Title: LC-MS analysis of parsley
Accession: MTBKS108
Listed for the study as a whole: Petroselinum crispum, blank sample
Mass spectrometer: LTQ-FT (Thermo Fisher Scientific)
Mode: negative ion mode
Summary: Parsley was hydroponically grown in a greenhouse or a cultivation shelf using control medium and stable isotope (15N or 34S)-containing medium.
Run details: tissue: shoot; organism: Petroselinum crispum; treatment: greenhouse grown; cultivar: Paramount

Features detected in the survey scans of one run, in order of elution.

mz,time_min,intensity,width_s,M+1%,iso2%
1262.310,47.23,2.8e4,33,50,-
1067.363,47.23,2.2e4,13,50,-
1381.193,47.23,2.1e4,14,-,-
567.339,47.23,2.0e4,18,-,-
903.257,47.23,1.8e4,15,49,-
621.240,47.26,2.9e4,14,39,-
1207.373,47.26,2.1e4,13,48,-
633.183,47.29,3.9e4,17,36,-
581.608,47.29,2.6e4,11,-,-
1051.367,47.29,2.4e4,17,44,25
767.371,47.29,2.0e4,21,-,-
1041.252,47.29,1.9e4,15,-,-
1127.253,47.32,5.1e4,19,47,19
547.280,47.32,5.1e4,14,29,10
927.408,47.32,2.6e4,14,41,-
1059.357,47.32,2.0e4,13,48,-
1043.361,47.32,1.9e4,10,44,-
1013.353,47.32,1.7e4,12,40,-
899.413,47.35,8.4e4,11,39,10
564.144,47.35,7.9e4,61,15,-
417.213,47.35,4.6e4,12,27,-
623.162,47.35,4.5e4,49,31,-
1055.362,47.35,3.2e4,15,46,-
581.581,47.35,2.9e4,16,-,-
650.001,47.35,2.7e4,23,-,-
526.194,47.35,2.7e4,21,-,-
971.435,47.35,2.4e4,11,66,-
695.350,47.35,2.1e4,25,-,-
613.891,47.35,2.0e4,16,-,-
885.397,47.35,2.0e4,11,-,-
837.376,47.35,1.9e4,19,43,-
533.094,47.38,6.7e4,13,34,-
489.104,47.38,5.6e4,15,25,-
801.413,47.38,3.7e4,13,49,-
855.387,47.38,3.1e4,21,46,-
835.361,47.38,2.9e4,13,48,-
480.428,47.38,2.3e4,35,-,-
641.172,47.38,2.1e4,11,-,-
877.408,47.38,2.0e4,13,39,-
983.435,47.38,1.8e4,13,63,-
545.188,47.38,1.8e4,12,-,-
613.874,47.41,2.2e4,10,-,-
791.277,47.41,2.1e4,19,36,-
1049.243,47.44,6.1e4,14,55,26
781.183,47.44,2.6e4,16,37,-
1141.363,47.48,8.0e4,12,54,24
1123.352,47.48,3.0e4,11,53,-
1001.445,47.48,2.5e4,28,-,-
1183.244,47.48,2.1e4,10,78,-
605.137,47.51,3.4e4,17,27,-
1271.294,47.51,2.1e4,11,118,-
974.216,47.55,6.6e4,9,72,-
699.344,47.55,5.8e4,15,37,-
1299.793,47.55,5.3e4,9,37,-
1107.357,47.55,5.0e4,13,53,17
581.575,47.55,3.1e4,15,-,-
526.188,47.55,2.9e4,15,-,-
593.282,47.55,2.5e4,28,40,-
1125.273,47.55,2.2e4,15,50,-
736.655,47.55,2.2e4,36,-,-
749.065,47.55,2.1e4,9,-,-
690.619,47.55,2.1e4,25,-,-
475.125,47.55,2.0e4,20,-,-
931.215,47.55,1.9e4,13,98,-
1104.973,47.55,1.8e4,74,-,-
823.230,47.55,1.7e4,13,-,-
1067.327,47.59,6.3e4,15,50,-
1256.291,47.59,2.3e4,11,120,-
975.188,47.59,2.3e4,13,52,-
613.885,47.59,2.1e4,11,-,-
801.262,47.59,1.9e4,23,-,-
480.436,47.59,1.9e4,36,-,-
413.218,47.59,1.8e4,22,-,-
599.256,47.62,4.9e4,13,38,-
661.251,47.62,3.6e4,17,34,-
1003.461,47.62,2.9e4,31,56,21
1099.221,47.65,3.0e4,14,42,-
781.350,47.65,2.8e4,20,43,-
1345.295,47.65,2.2e4,14,77,-
791.241,47.65,2.0e4,12,58,-
373.187,47.65,1.9e4,21,-,-
477.104,47.69,6.8e4,18,27,-
487.146,47.69,6.2e4,20,24,-
325.039,47.69,4.7e4,22,-,-
623.256,47.69,4.0e4,14,34,-
649.983,47.69,2.4e4,24,-,-
841.204,47.69,2.3e4,14,30,-
677.266,47.69,2.1e4,26,-,-
487.183,47.69,1.8e4,16,-,-
591.266,47.72,8.0e4,14,31,-
569.355,47.72,3.0e4,16,33,-
245.082,47.72,2.0e4,23,-,-
930.427,47.76,3.5e4,28,-,-
1041.309,47.76,3.1e4,12,44,-
531.282,47.76,2.6e4,14,-,-
669.334,47.76,1.8e4,12,-,-
821.251,47.79,4.7e4,14,46,-
575.271,47.79,3.5e4,18,24,-
531.172,47.79,2.4e4,20,-,-
898.363,47.82,8.4e4,10,51,13
881.178,47.85,2.1e4,10,29,-
373.141,47.85,1.9e4,12,-,-
929.424,47.88,7.7e4,24,-,-
529.139,47.88,2.7e4,14,21,-
661.271,47.88,2.4e4,24,-,-
551.271,47.88,2.3e4,18,22,-
995.247,47.92,3.6e4,15,54,20
1025.257,47.92,3.0e4,16,55,27
909.209,47.92,2.5e4,11,27,-
972.225,47.92,1.8e4,11,71,-
1009.319,47.92,1.8e4,18,46,-
831.329,47.96,6.5e4,15,41,-
415.161,47.96,6.3e4,17,17,-
417.177,47.96,4.6e4,17,22,-
903.257,47.96,3.6e4,13,53,-
549.183,47.96,3.1e4,15,-,-
1109.388,47.96,1.7e4,10,-,-
899.319,47.99,4.2e4,10,39,-
861.377,47.99,3.6e4,10,39,-
479.214,47.99,3.4e4,13,-,-
853.372,47.99,3.2e4,17,47,-
979.310,47.99,3.2e4,16,44,-
671.256,47.99,2.9e4,15,35,-
887.319,47.99,2.7e4,13,44,-
1111.258,47.99,2.5e4,8,46,-
961.469,47.99,1.9e4,10,-,-
547.113,47.99,1.8e4,15,-,-
445.208,48.03,5.5e4,13,19,-
883.382,48.03,4.5e4,13,40,-
669.240,48.03,4.0e4,18,44,-
581.589,48.03,2.6e4,8,-,-
650.008,48.03,2.6e4,6,-,-
427.161,48.03,2.4e4,18,-,-
785.345,48.03,2.3e4,15,37,-
373.187,48.03,2.2e4,15,-,-
679.152,48.06,8.5e4,11,31,-
559.168,48.06,7.6e4,13,23,-
635.162,48.06,5.1e4,11,21,-
927.408,48.06,3.5e4,24,54,-
681.370,48.06,2.9e4,13,40,-
473.167,48.06,2.3e4,18,-,-
935.434,48.06,1.9e4,11,-,-
1195.451,48.06,1.9e4,6,-,-
721.126,48.09,6.2e4,13,27,-
1095.358,48.09,5.6e4,13,47,-
519.209,48.09,4.6e4,15,36,-
865.195,48.09,4.4e4,11,86,-
1190.270,48.09,4.2e4,9,118,-
1329.299,48.09,4.1e4,11,69,29
581.566,48.09,4.0e4,11,-,-
526.179,48.09,3.8e4,28,-,-
1063.295,48.09,2.8e4,15,-,-
931.216,48.09,2.8e4,9,-,-
480.429,48.09,2.7e4,48,-,-
736.642,48.09,2.6e4,11,-,-
687.250,48.09,2.1e4,11,-,-
1067.328,48.13,9.4e4,13,55,15
545.131,48.13,3.8e4,11,-,-
1123.351,48.13,3.6e4,11,48,-
269.046,48.13,2.5e4,31,-,-
563.129,48.13,1.7e4,13,-,-
581.582,48.18,5.6e4,19,-,-
650.001,48.18,4.8e4,9,-,-
613.891,48.18,3.6e4,11,-,-
480.441,48.18,3.6e4,58,-,-
1093.342,48.18,3.1e4,13,80,-
1208.830,48.18,2.2e4,9,-,-
443.193,48.18,1.9e4,11,-,-
409.265,48.18,1.9e4,13,-,-
1301.797,48.22,8.5e4,42,-,-
581.593,48.22,3.3e4,11,-,-
526.201,48.22,2.8e4,20,-,-
719.183,48.22,2.7e4,24,44,-
613.899,48.22,2.4e4,20,-,-
777.225,48.22,1.9e4,22,-,-
1299.727,48.24,5.6e4,17,-,-
581.605,48.24,4.7e4,15,-,-
650.030,48.24,4.6e4,15,-,-
526.216,48.24,4.5e4,15,-,-
480.460,48.24,2.9e4,6,-,-
552.526,48.24,2.8e4,14,-,-
526.224,48.24,2.2e4,15,-,-
442.022,48.24,1.9e4,12,-,-
581.616,48.24,1.7e4,8,-,-
581.597,48.28,5.4e4,14,-,-
650.012,48.28,5.2e4,37,-,-
526.208,48.28,4.7e4,10,-,-
690.645,48.28,3.7e4,8,-,-
1105.005,48.28,3.1e4,13,-,-
850.012,48.28,2.6e4,13,-,-
736.683,48.31,3.8e4,8,-,-
1124.126,48.31,3.6e4,76,-,-
480.452,48.31,3.4e4,12,-,-
519.216,48.31,2.8e4,123,-,-
1125.885,48.31,2.4e4,97,-,-
1354.014,48.31,2.1e4,66,-,-
920.838,48.31,1.9e4,65,-,-
1302.208,48.31,1.8e4,12,-,-
1299.960,48.34,9.5e4,32,36,-
605.137,48.34,7.4e4,19,36,-
649.160,48.34,3.9e4,44,-,-
1122.373,48.34,2.9e4,99,-,-
1348.938,48.34,2.4e4,50,-,-
649.109,48.34,2.3e4,35,-,-
649.102,48.34,2.3e4,29,-,-
479.854,48.34,2.1e4,121,-,-
652.150,48.38,7.2e4,37,-,-
1299.347,48.38,5.9e4,23,58,23
962.255,48.38,4.3e4,101,-,-
1255.302,48.38,4.1e4,25,80,35
1120.625,48.38,3.9e4,117,-,-
674.489,48.38,3.0e4,68,-,-
518.467,48.38,2.3e4,93,-,-
605.167,48.38,2.2e4,48,35,-
845.085,48.38,2.2e4,119,-,-
480.495,48.38,2.2e4,70,-,-
526.185,48.42,5.0e4,18,-,-
562.956,48.42,4.5e4,124,-,-
526.168,48.42,3.6e4,13,-,-
481.138,48.42,3.0e4,124,-,-
849.988,48.42,3.0e4,21,-,-
610.572,48.42,2.8e4,124,-,-
480.429,48.42,2.8e4,12,-,-
839.172,48.42,2.4e4,124,-,-
615.797,48.42,2.4e4,74,-,-
259.867,48.42,2.4e4,11,-,-
480.420,48.42,2.3e4,9,-,-
613.696,48.42,1.8e4,106,-,-
581.572,48.46,6.3e4,19,-,-
480.433,48.46,4.2e4,29,-,-
736.660,48.46,3.6e4,18,-,-
690.616,48.46,3.3e4,10,-,-
1127.648,48.46,3.2e4,66,-,-
846.079,48.46,2.5e4,119,-,-
442.000,48.46,2.5e4,9,-,-
974.179,48.46,2.3e4,16,-,-
789.272,48.46,2.3e4,12,-,-
1299.560,48.46,1.7e4,28,-,-
1300.734,48.50,3.1e4,40,-,-
552.508,48.50,2.6e4,35,-,-
442.007,48.50,2.3e4,58,-,-
671.969,48.50,1.8e4,121,-,-
581.588,48.54,5.3e4,20,-,-
1343.900,48.54,2.0e4,68,-,-
650.124,48.58,3.9e4,29,-,-
613.907,48.58,3.5e4,13,-,-
443.193,48.58,2.3e4,18,-,-
442.012,48.58,2.2e4,44,-,-
1299.369,48.58,1.9e4,16,-,-
427.161,48.58,1.8e4,20,-,-
1299.728,48.62,7.6e4,17,-,-
489.198,48.62,4.2e4,18,-,-
1093.342,48.62,3.5e4,20,70,-
567.339,48.62,2.0e4,18,-,-
635.332,48.66,3.1e4,13,-,-
1111.259,48.66,2.9e4,26,52,-
850.003,48.66,2.3e4,47,-,-
789.292,48.66,1.9e4,61,-,-
785.345,48.69,6.3e4,15,36,-
650.002,48.69,4.6e4,22,-,-
974.682,48.69,3.3e4,13,-,-
690.631,48.69,3.3e4,51,-,-
269.046,48.69,3.0e4,49,-,-
831.221,48.69,2.8e4,31,40,-
649.101,48.69,1.9e4,13,49,-
129.831,48.72,1.7e4,20,-,-
523.182,48.75,3.4e4,13,-,-
783.162,48.75,1.8e4,38,-,-
526.176,48.79,4.8e4,15,-,-
777.225,48.79,4.8e4,13,45,-
480.422,48.79,3.3e4,15,-,-
690.602,48.79,3.0e4,11,-,-
613.251,48.79,2.6e4,15,-,-
675.756,48.79,2.5e4,119,-,-
489.104,48.79,2.1e4,11,-,-
483.075,48.79,2.1e4,79,-,-
929.425,48.79,2.1e4,30,48,-
695.350,48.83,4.5e4,13,-,-
1141.363,48.83,3.1e4,11,44,-
1183.243,48.83,2.6e4,13,65,-
736.701,48.83,2.0e4,14,-,-
719.183,48.87,7.6e4,18,34,-
491.214,48.87,7.3e4,16,26,-
1209.354,48.87,4.0e4,11,60,-
533.094,48.87,3.1e4,11,-,-
1213.255,48.87,2.4e4,9,-,-
1171.375,48.90,3.3e4,14,42,-
675.194,48.90,2.1e4,11,-,-
442.000,48.90,1.8e4,14,-,-
417.177,48.94,3.7e4,19,-,-
526.200,48.98,4.1e4,22,-,-
613.897,48.98,3.2e4,15,-,-
480.445,48.98,3.0e4,24,-,-
1399.339,48.98,2.0e4,15,84,-
638.169,48.98,1.7e4,19,-,-
1141.270,49.02,6.6e4,17,62,23
635.146,49.02,5.1e4,22,-,-
831.329,49.02,4.7e4,13,-,-
415.162,49.02,2.7e4,24,-,-
552.511,49.02,2.4e4,31,-,-
299.056,49.02,1.7e4,15,-,-
371.172,49.05,7.5e4,19,21,-
526.210,49.05,4.1e4,11,-,-
736.685,49.05,3.0e4,18,-,-
480.453,49.05,2.7e4,9,-,-
1041.476,49.05,1.9e4,13,-,-
442.018,49.05,1.8e4,11,-,-
679.133,49.09,7.9e4,24,-,-
969.279,49.09,1.9e4,20,-,-
269.046,49.09,1.8e4,11,-,-
679.358,49.12,7.1e4,11,34,-
581.590,49.12,4.9e4,32,-,-
1305.469,49.12,4.7e4,20,70,33
1123.353,49.12,3.4e4,15,58,-
1135.354,49.15,5.0e4,17,66,17
505.193,49.15,2.1e4,11,-,-
545.188,49.20,4.4e4,15,-,-
1179.343,49.20,4.0e4,11,56,-
551.199,49.20,3.2e4,28,27,-
1364.325,49.20,2.7e4,47,-,-
1185.352,49.20,2.2e4,11,-,-
499.183,49.20,2.2e4,13,-,-
682.161,49.30,6.6e4,30,-,-
299.057,49.30,4.4e4,39,-,-
1381.192,49.37,3.2e4,36,-,-
1361.819,49.37,2.2e4,34,-,-
565.157,49.41,7.8e4,14,20,-
613.888,49.41,3.2e4,24,-,-
480.440,49.41,2.7e4,20,-,-
679.134,49.44,7.5e4,41,-,-
1127.383,49.44,6.9e4,12,42,-
493.229,49.44,6.6e4,14,-,-
875.357,49.44,5.3e4,12,38,-
581.579,49.44,4.6e4,40,-,-
526.192,49.44,4.3e4,12,-,-
649.998,49.44,4.1e4,40,-,-
1123.352,49.44,4.1e4,16,50,-
1345.808,49.44,3.6e4,20,-,-
871.324,49.44,3.2e4,17,53,-
736.660,49.44,2.9e4,40,-,-
690.621,49.44,2.9e4,19,-,-
552.501,49.44,2.5e4,19,-,-
567.339,49.44,2.5e4,14,-,-
1104.975,49.44,2.4e4,21,-,-
849.990,49.44,2.2e4,19,-,-
1359.375,49.44,2.1e4,53,-,-
181.072,49.44,1.9e4,321,-,-
1245.315,49.44,1.9e4,12,78,-
1201.495,49.44,1.8e4,18,-,-
427.125,49.47,9.1e4,17,-,-
873.341,49.47,6.6e4,12,45,-
1125.368,49.47,5.9e4,17,59,-
447.224,49.47,4.2e4,12,19,-
526.178,49.47,3.2e4,19,-,-
480.425,49.47,2.4e4,17,-,-
993.290,49.47,2.2e4,14,75,-
855.230,49.47,2.1e4,14,41,-
949.466,49.47,1.9e4,14,-,-
613.855,49.47,1.9e4,19,-,-
552.472,49.47,1.8e4,19,-,-
445.208,49.50,3.5e4,17,-,-
179.072,49.50,3.3e4,10,-,-
649.983,49.50,2.9e4,45,-,-
1107.219,49.50,2.3e4,17,-,-
581.567,49.54,3.4e4,49,-,-
179.071,49.54,3.3e4,21,-,-
635.147,49.54,3.1e4,18,42,-
552.489,49.54,2.1e4,47,-,-
526.165,49.57,2.7e4,19,-,-
649.964,49.57,2.4e4,21,-,-
947.449,49.57,2.4e4,12,41,-
690.607,49.57,2.1e4,39,-,-
575.141,49.61,4.4e4,16,32,-
919.346,49.61,4.4e4,12,38,-
1171.374,49.61,3.9e4,14,56,-
526.194,49.61,3.7e4,44,-,-
1327.431,49.61,1.9e4,16,60,-
593.152,49.65,7.9e4,18,27,-
575.199,49.65,6.2e4,12,31,-
565.323,49.65,3.3e4,16,29,-
1199.477,49.65,2.1e4,16,43,-
519.318,49.65,2.0e4,18,-,-
723.384,49.68,7.9e4,12,29,-
531.209,49.68,3.0e4,18,30,-
1329.802,49.68,2.8e4,14,51,-
533.225,49.68,2.4e4,18,-,-
736.645,49.68,2.2e4,47,-,-
1255.359,49.68,2.0e4,10,-,-
1257.373,49.68,1.8e4,16,38,-
581.152,49.68,1.8e4,18,-,-
929.424,49.68,1.8e4,20,-,-
577.215,49.71,5.0e4,20,36,-
989.222,49.71,3.3e4,16,107,-
526.201,49.71,3.1e4,13,-,-
613.898,49.71,2.6e4,16,-,-
552.511,49.71,1.9e4,18,-,-
1243.300,49.71,1.9e4,18,82,-
637.178,49.74,7.0e4,16,-,-
1372.300,49.74,4.5e4,9,148,-
1387.806,49.74,4.0e4,9,113,-
